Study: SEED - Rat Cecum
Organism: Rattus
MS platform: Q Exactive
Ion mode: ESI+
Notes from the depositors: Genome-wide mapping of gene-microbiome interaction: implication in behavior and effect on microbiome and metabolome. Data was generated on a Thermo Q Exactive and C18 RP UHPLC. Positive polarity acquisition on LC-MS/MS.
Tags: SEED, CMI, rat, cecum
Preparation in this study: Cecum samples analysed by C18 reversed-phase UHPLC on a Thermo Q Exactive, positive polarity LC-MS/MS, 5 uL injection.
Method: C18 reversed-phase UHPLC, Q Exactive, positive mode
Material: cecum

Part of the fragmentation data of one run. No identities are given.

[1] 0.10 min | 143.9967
large, >25%: 84.960, 120.024, 122.019 | small, <25%: 97.008, 102.948, 102.970, 120.981, 121.966

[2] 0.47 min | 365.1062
large, >25%: 365.105 | small, <25%: 70.066, 84.081, 143.032, 201.124, 203.053, 225.203, 240.218

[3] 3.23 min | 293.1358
large, >25%: 293.136 | small, <25%: 72.082, 97.909, 230.157

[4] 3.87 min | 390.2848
large, >25%: 104.071 | small, <25%: 86.060, 161.872, 390.283

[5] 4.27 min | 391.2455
large, >25%: 391.247 | small, <25%: 60.013, 169.009

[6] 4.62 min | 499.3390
large, >25%: 499.340 | small, <25%: 142.027, 337.684, 393.140, 462.416

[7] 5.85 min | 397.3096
large, >25%: 397.310 | small, <25%: 52.972, 60.093, 81.070, 86.097, 95.086, 97.101, 109.102, 119.085, 121.101, 133.101, 135.117, 145.102, 147.117, 159.117, 160.026, 173.132, 175.148, 227.178, 255.211, 289.218, 394.919

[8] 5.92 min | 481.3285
large, >25%: 104.107, 184.073, 481.329 | small, <25%: 150.101

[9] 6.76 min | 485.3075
large, >25%: 485.305 | small, <25%: 119.929, 250.254, 358.244, 443.332

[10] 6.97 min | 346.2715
large, >25%: 346.274 | small, <25%: 167.174

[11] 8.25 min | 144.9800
large, >25%: 121.966 | small, <25%: 62.929, 103.955, 144.982

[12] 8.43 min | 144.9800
large, >25%: 121.966 | small, <25%: 62.929, 103.955, 144.982

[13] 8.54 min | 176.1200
large, >25%: 153.936, 176.118 | small, <25%: 134.071, 135.044, 148.087

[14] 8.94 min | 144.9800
large, >25%: 121.966 | small, <25%: 62.929, 103.955, 144.982

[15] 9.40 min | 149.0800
large, >25%: 149.083 | small, <25%: 68.050, 93.070, 107.061, 108.056, 109.077, 110.084, 118.970, 121.029, 121.077, 126.066

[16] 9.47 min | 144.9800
large, >25%: 121.966 | small, <25%: 62.929, 103.956, 144.982

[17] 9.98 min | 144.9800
large, >25%: 121.966 | small, <25%: 62.929, 103.956, 144.982

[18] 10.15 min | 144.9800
large, >25%: 121.966 | small, <25%: 62.929, 103.955, 144.982

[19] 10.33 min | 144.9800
large, >25%: 121.966 | small, <25%: 62.929, 103.955, 144.982

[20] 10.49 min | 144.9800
large, >25%: 121.966 | small, <25%: 62.929, 103.956, 144.982

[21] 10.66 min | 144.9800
large, >25%: 121.966 | small, <25%: 62.930, 103.956, 144.982

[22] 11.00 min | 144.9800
large, >25%: 121.966 | small, <25%: 62.929, 103.956, 144.982
